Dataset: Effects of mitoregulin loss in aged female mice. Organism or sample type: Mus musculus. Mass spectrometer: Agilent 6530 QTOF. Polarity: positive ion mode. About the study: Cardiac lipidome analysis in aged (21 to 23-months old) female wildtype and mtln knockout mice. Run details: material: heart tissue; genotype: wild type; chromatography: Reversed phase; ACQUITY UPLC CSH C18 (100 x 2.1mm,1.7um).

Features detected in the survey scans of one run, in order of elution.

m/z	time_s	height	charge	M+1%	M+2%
806.572	851	2.3e3	-	-	-
1002.853	851	1.2e4	1	75	-
1001.994	851	2.1e3	1	84	-
867.746	852	1.3e4	1	62	23
834.605	852	2.7e3	-	-	-
772.755	852	2.2e3	-	-	-
911.749	853	4.0e3	-	-	-
318.149	853	2.2e3	-	-	-
998.909	854	2.0e4	-	-	-
225.209	854	5.0e3	-	-	-
858.791	854	4.8e3	1	56	-
885.804	854	3.3e3	1	50	-
919.778	854	2.0e4	1	66	-
647.461	854	5.3e3	1	47	-
104.134	854	5.2e3	-	-	-
1000.916	854	4.8e3	-	-	-
937.769	854	2.8e3	-	-	-
1055.902	855	1.8e4	1	72	29
1143.008	855	1.3e4	1	83	39
1157.023	855	1.3e4	1	83	36
391.285	855	2.9e3	-	-	-
680.482	855	2.7e3	1	54	23
331.161	856	7.8e3	1	16	-
1028.867	856	5.9e3	1	73	37
1048.928	856	4.9e3	1	77	34
548.504	856	4.1e3	-	-	-
1062.942	856	3.7e3	1	67	31
239.224	856	3.5e3	1	19	41
478.391	856	3.1e3	1	34	-
492.407	856	2.3e3	-	-	-
227.206	856	2.0e3	-	-	-
1023.916	856	1.7e4	1	45	17
317.145	856	1.5e4	-	-	-
1037.932	856	1.3e4	1	40	12
303.130	856	1.1e4	-	-	-
261.131	856	7.6e3	1	13	-
974.767	856	6.0e3	1	54	-
887.754	856	4.8e3	-	-	-
211.194	856	2.5e3	-	-	-
999.780	856	2.4e3	1	69	41
305.158	856	2.2e3	-	-	-
940.832	857	1.9e4	1	65	-
947.752	857	1.0e4	-	-	-
913.769	857	8.7e3	-	-	-
948.774	857	7.2e3	-	-	-
992.894	857	4.4e3	1	72	-
663.455	857	2.1e3	-	-	-
765.580	858	3.7e3	-	-	-
750.560	859	5.1e3	-	-	-
898.759	859	1.2e4	-	-	-
1004.867	859	9.3e3	1	61	-
872.743	859	6.4e3	-	-	-
991.854	859	2.3e3	-	-	-
1030.871	859	2.0e3	-	-	-
1662.481	859	2.0e3	1	104	66
839.759	859	1.9e3	-	-	-
886.839	859	1.8e3	-	-	-
964.836	860	1.6e4	1	70	45
897.735	860	1.6e4	-	-	-
1688.478	860	7.8e3	1	113	69
1683.535	861	8.9e3	1	104	77
1657.516	861	2.1e3	1	91	-
1044.832	861	2.6e3	1	69	-
919.837	862	4.0e3	-	-	-
577.516	862	3.1e3	1	54	-
356.352	862	2.6e3	1	23	-
1044.817	862	2.6e3	1	68	-
1686.526	862	2.4e3	-	-	-
187.060	862	2.2e3	-	-	-
196.126	862	1.9e3	-	-	-
905.418	863	3.3e3	-	-	-
330.337	863	2.8e3	1	26	-
1016.873	863	1.7e3	-	-	-
943.833	863	4.5e3	-	-	-
256.176	863	4.4e3	-	-	-
239.149	864	1.5e4	1	15	-
976.889	865	6.0e3	-	-	-
848.765	865	4.3e3	-	-	-
858.801	867	9.5e3	1	63	-
1025.937	867	7.0e3	-	-	-
922.010	867	5.6e3	-	-	-
912.839	867	5.2e3	-	-	-
950.837	867	5.2e3	-	-	-
1338.295	867	4.4e3	1	76	42
832.787	867	4.0e3	-	-	-
677.694	867	2.5e3	-	-	-
386.381	867	2.5e3	-	-	-
240.153	867	2.3e3	-	-	-
1326.298	867	2.0e3	-	-	-
1057.682	867	1.7e3	-	-	-
914.828	868	7.4e3	-	-	-
829.746	868	1.7e3	-	-	-
668.640	868	1.7e3	-	-	-
901.810	868	1.5e4	-	-	-
940.841	868	1.3e4	1	79	-
1055.909	868	4.3e3	1	87	46
1157.030	868	3.0e3	-	-	-
1143.015	868	3.0e3	-	-	-
1022.920	869	9.7e3	1	66	-
1048.934	869	3.5e3	1	74	-
808.781	869	3.4e3	1	57	-
1062.946	869	3.2e3	1	73	-
935.873	870	2.1e4	-	-	-
1004.873	870	1.9e4	1	72	-
838.792	870	1.8e4	1	68	23
957.835	870	1.1e4	-	-	-
869.764	870	9.5e3	1	64	-
1036.932	870	8.0e3	1	74	-
261.132	870	6.3e3	-	-	-
843.755	870	2.2e3	1	70	-
1074.949	870	1.9e3	1	68	-
305.157	870	1.9e3	-	-	-
895.780	871	2.1e4	1	74	43
874.791	871	1.8e4	1	61	-
834.796	871	1.2e4	1	61	22
1024.933	871	1.1e4	-	-	-
1030.886	871	9.8e3	1	74	-
985.866	871	4.6e3	-	-	-
921.808	872	1.8e4	-	-	-
886.824	872	1.4e4	1	63	-
1038.947	872	9.6e3	1	73	-
964.870	872	3.2e3	-	-	-
663.457	872	3.2e3	1	56	-
1050.948	873	5.2e3	1	73	-
888.845	873	4.8e3	-	-	-
792.782	873	4.0e3	1	66	-
680.484	873	3.2e3	-	-	-
792.563	873	2.1e3	-	-	-
476.322	873	1.7e3	-	-	-
617.911	873	1.7e3	2	55	-
968.867	873	2.3e4	1	71	-
848.778	873	5.8e3	1	64	-
1064.960	873	4.5e3	1	65	-
1076.957	873	2.4e3	1	73	-
1020.919	874	3.6e3	1	71	-
822.773	874	1.6e3	-	-	-
966.857	875	1.0e4	1	64	-
992.876	875	9.2e3	1	70	-
1018.888	875	4.4e3	1	72	-
857.761	876	7.6e3	1	62	24
899.771	876	1.0e4	-	-	-
927.789	876	4.7e3	-	-	-
935.828	877	2.1e4	-	-	-
1062.891	877	7.0e3	1	74	-
751.566	877	3.7e3	-	-	-
1088.913	877	2.0e3	1	88	-
925.772	878	1.3e4	-	-	-
953.824	878	3.0e3	-	-	-
1443.141	878	2.2e3	1	108	53
1026.946	878	1.6e4	1	72	-
912.834	878	1.6e4	1	62	-
959.880	878	1.3e4	-	-	-
835.796	878	4.2e3	-	-	-
808.776	878	2.0e3	-	-	-
915.830	878	1.6e3	-	-	-
1040.961	879	1.4e4	1	68	-
995.887	879	4.9e3	-	-	-
1467.142	879	2.2e3	1	104	-
750.562	880	7.0e3	-	-	-
1052.961	880	6.2e3	1	75	-
1032.902	881	1.2e4	1	74	-
867.807	881	8.8e3	1	45	-
810.792	881	5.8e3	1	59	23
478.391	881	4.1e3	-	-	-
841.752	881	4.1e3	1	58	-
1064.957	881	3.1e3	1	78	-
1076.947	881	3.1e3	1	80	-
865.804	881	2.9e3	-	-	-
856.780	881	1.9e3	-	-	-
827.727	881	1.7e3	-	-	-
898.790	881	1.2e4	-	-	-
866.823	881	1.1e4	-	-	-
648.464	881	5.9e3	-	-	-
1013.912	881	2.5e3	-	-	-
829.752	881	1.9e3	-	-	-
1059.922	881	1.8e3	-	-	-
815.722	881	1.6e3	1	66	-
888.843	882	1.4e4	1	58	-
1066.975	882	4.8e3	1	81	-
1102.966	882	1.9e3	-	-	-
1008.903	883	2.0e4	1	61	-
548.505	883	1.2e4	1	43	-
855.757	883	3.0e3	-	-	-
241.223	883	2.1e3	-	-	-
338.342	883	1.6e3	-	-	-
647.461	883	1.2e4	-	-	-
1034.919	883	1.1e4	-	-	-
764.577	883	1.0e4	-	-	-
914.853	883	6.4e3	1	62	-
794.789	883	3.3e3	1	61	-
1445.163	883	3.1e3	1	106	49
1079.980	883	2.3e3	-	-	-
1154.023	883	2.0e3	1	66	-
1419.146	883	1.9e3	1	90	-
681.488	883	1.7e3	-	-	-
796.748	883	1.7e3	-	-	-
649.467	883	1.6e3	-	-	-
938.859	884	1.6e4	1	61	-
996.900	884	8.6e3	1	65	-
1020.903	884	6.5e3	1	70	-
391.286	884	4.2e3	-	-	-
1179.032	884	4.1e3	1	60	-
834.605	884	3.8e3	-	-	-
1092.967	884	3.6e3	-	-	-
1046.928	884	1.8e3	1	78	-
1212.122	884	1.8e3	-	-	-
964.895	885	2.0e4	-	-	-
950.911	885	1.3e4	1	58	-
1090.931	885	9.5e3	1	88	-
937.834	885	8.8e3	-	-	-
994.888	885	7.2e3	-	-	-
952.892	885	4.0e3	-	-	-
913.827	885	3.6e3	-	-	-
1048.953	885	2.8e3	1	79	-
953.841	885	2.2e3	-	-	-
1178.035	885	2.1e3	-	-	-
1074.969	885	2.0e3	1	60	-
1193.055	885	2.0e3	-	-	-
979.914	886	3.0e3	-	-	-
766.582	886	1.9e3	-	-	-
1054.979	886	1.6e4	1	73	-
1068.994	886	1.4e4	1	73	-
1059.002	886	1.3e4	1	76	-
966.889	886	9.2e3	1	63	-
940.869	886	8.8e3	1	62	-
1022.923	886	4.7e3	1	64	-
1024.952	886	3.9e3	1	66	-
993.928	886	3.8e3	-	-	-
1050.970	886	3.4e3	1	66	-
806.573	886	3.3e3	1	52	-
1297.194	886	2.1e3	1	97	43
1010.916	887	1.4e4	1	68	-
832.811	887	3.2e3	-	-	-
858.808	887	2.4e3	-	-	-
884.809	887	2.2e3	-	-	-
1035.923	888	7.3e3	-	-	-
1080.988	888	3.3e3	1	79	-
1104.984	888	2.8e3	-	-	-
332.164	888	2.7e3	-	-	-
1181.050	888	2.6e3	1	87	-
1105.974	888	2.5e3	-	-	-
1119.010	888	2.4e3	1	65	80
1130.983	888	1.8e3	-	-	-
955.857	888	1.6e3	-	-	-
864.840	888	1.2e4	-	-	-
921.866	888	9.9e3	-	-	-
872.777	888	6.8e3	1	62	-
896.797	888	5.4e3	-	-	-
895.826	888	4.8e3	-	-	-
866.830	888	3.3e3	-	-	-
869.777	888	3.2e3	1	86	85
242.284	888	3.1e3	-	-	-
1155.036	888	2.8e3	1	82	-
1106.993	888	2.2e3	-	-	-
1129.018	888	1.6e3	1	78	-
890.854	889	8.9e3	1	68	-
916.872	889	7.9e3	1	63	-
1036.936	889	7.8e3	1	68	-
765.581	889	5.4e3	-	-	-
838.815	889	5.2e3	1	57	-
289.294	889	4.3e3	-	-	-
289.115	889	3.1e3	-	-	-
1095.004	889	3.1e3	1	75	-
1001.948	889	3.0e3	-	-	-
284.178	889	1.9e3	-	-	-
821.775	889	1.8e3	-	-	-
998.915	890	1.1e4	1	65	-
942.880	890	6.3e3	1	66	-
1026.968	890	3.3e3	1	68	-
1052.985	890	2.2e3	1	71	-
240.153	890	2.1e3	-	-	-
822.780	890	1.7e3	-	-	-
1121.025	890	1.7e3	1	86	-
992.921	890	9.4e3	1	72	-
316.321	890	9.1e3	-	-	-
1279.181	890	4.0e3	1	99	56
883.785	890	3.6e3	-	-	-
1062.961	890	3.1e3	1	71	-
846.801	890	2.6e3	-	-	-
1025.931	890	2.0e3	-	-	-
847.794	890	1.9e3	-	-	-
822.769	890	1.9e3	-	-	-
1076.982	890	1.8e3	1	77	-
1244.146	890	1.7e3	1	104	-
935.884	891	1.9e4	1	45	-
318.148	891	5.8e3	-	-	-
1005.960	891	5.7e3	-	-	-
910.856	891	4.7e3	-	-	-
1083.004	891	3.9e3	1	78	-
911.835	891	3.1e3	-	-	-
492.407	891	3.1e3	-	-	-
515.426	891	3.0e3	1	46	-
811.623	891	2.4e3	-	-	-
326.255	891	2.1e3	-	-	-
1056.990	892	1.5e4	1	77	-
1030.973	892	1.4e4	1	77	36
1044.989	892	1.4e4	1	70	-
1019.963	892	6.0e3	-	-	-
963.900	892	5.1e3	-	-	-
923.832	892	4.0e3	-	-	-
965.874	892	3.4e3	-	-	-
1141.041	892	3.0e3	1	77	57
886.824	892	2.5e3	-	-	-
1012.930	893	1.5e4	1	75	-
1071.005	893	1.4e4	1	73	-
1097.016	893	1.3e4	1	86	34
239.224	893	8.6e3	-	-	-
968.887	893	6.5e3	1	60	-
994.917	893	5.2e3	1	60	-
213.190	893	2.7e3	-	-	-
1125.048	893	2.5e3	1	81	-
388.257	893	2.5e3	-	-	-
358.368	893	2.1e3	-	-	-
1157.039	893	1.9e3	1	84	-
1183.059	893	1.8e3	1	78	-
331.161	893	1.9e4	-	-	-
1212.994	893	3.5e3	1	84	-
860.836	893	3.4e3	-	-	-
1006.948	893	3.1e3	1	61	-
895.799	893	3.0e3	-	-	-
501.410	893	2.9e3	-	-	-
1039.949	893	2.6e3	-	-	-
1131.054	893	2.2e3	-	-	-
847.780	893	2.1e3	-	-	-
835.801	893	2.0e3	-	-	-
487.394	893	1.8e3	1	45	-
929.826	893	1.7e3	-	-	-
846.774	893	1.7e3	-	-	-
241.222	894	3.2e3	-	-	-
252.228	894	3.0e3	-	-	-
1064.975	894	2.2e3	-	-	-
529.444	894	2.0e3	-	-	-
238.212	894	1.9e3	-	-	-
1000.929	895	9.0e3	1	79	-
944.892	895	7.7e3	1	67	-
918.884	895	7.2e3	1	69	-
892.866	895	6.0e3	-	-	-
949.879	895	5.8e3	1	59	-
911.819	895	2.9e3	-	-	-
1003.959	895	2.4e3	-	-	-
977.925	895	2.3e3	-	-	-
822.796	895	1.7e3	-	-	-
300.202	895	8.8e3	-	-	-
283.176	895	6.3e3	-	-	-
970.901	895	5.4e3	1	74	-
924.825	895	3.7e3	-	-	-
849.799	895	3.3e3	-	-	-
266.244	895	2.1e3	-	-	-
226.212	895	2.0e3	-	-	-
227.207	896	4.4e3	-	-	-
927.830	896	2.6e3	-	-	-
1060.007	897	5.7e3	-	-	-
1046.997	897	4.4e3	-	-	-
925.825	897	3.5e3	-	-	-
1033.987	897	3.4e3	-	-	-
228.106	897	2.4e3	-	-	-
835.610	897	2.0e3	-	-	-
1007.966	897	1.9e3	-	-	-
196.129	898	1.7e3	-	-	-
165.048	898	2.2e3	-	-	-
288.296	899	2.0e4	1	21	-
764.602	899	8.7e3	-	-	-
899.832	899	4.8e3	-	-	-
751.590	899	2.9e3	-	-	-
217.108	899	2.6e3	-	-	-
959.915	899	2.3e3	-	-	-
933.892	899	1.9e3	-	-	-
912.854	899	1.7e3	-	-	-
1002.981	900	4.3e3	-	-	-
927.878	900	3.0e3	-	-	-
332.169	900	2.8e3	-	-	-
894.898	900	2.7e3	-	-	-
330.343	900	2.3e3	-	-	-
956.908	900	2.3e3	1	70	-
680.506	900	2.2e3	1	50	-
942.893	900	2.0e3	-	-	-
978.950	900	2.0e3	-	-	-
778.618	900	1.8e3	-	-	-
1216.114	900	1.7e3	1	86	49
548.521	900	8.5e3	1	43	11
227.206	900	4.6e3	1	20	-
947.939	900	4.1e3	-	-	-
834.631	900	3.0e3	1	56	-
966.913	900	2.1e3	-	-	-
879.854	900	1.9e3	-	-	-
1151.101	900	1.6e3	1	85	-
318.155	901	5.7e3	-	-	-
344.236	901	5.4e3	-	-	-
252.232	901	3.0e3	1	24	-
241.225	901	2.6e3	-	-	-
225.209	902	1.3e4	-	-	-
316.328	902	9.1e3	-	-	-
300.208	902	8.8e3	-	-	-
304.136	902	4.2e3	-	-	-
478.403	902	4.0e3	1	33	-
967.906	902	2.6e3	-	-	-
172.883	903	2.1e3	-	-	-
648.470	903	4.1e3	-	-	-
899.808	903	3.3e3	-	-	-
953.867	903	2.9e3	-	-	-
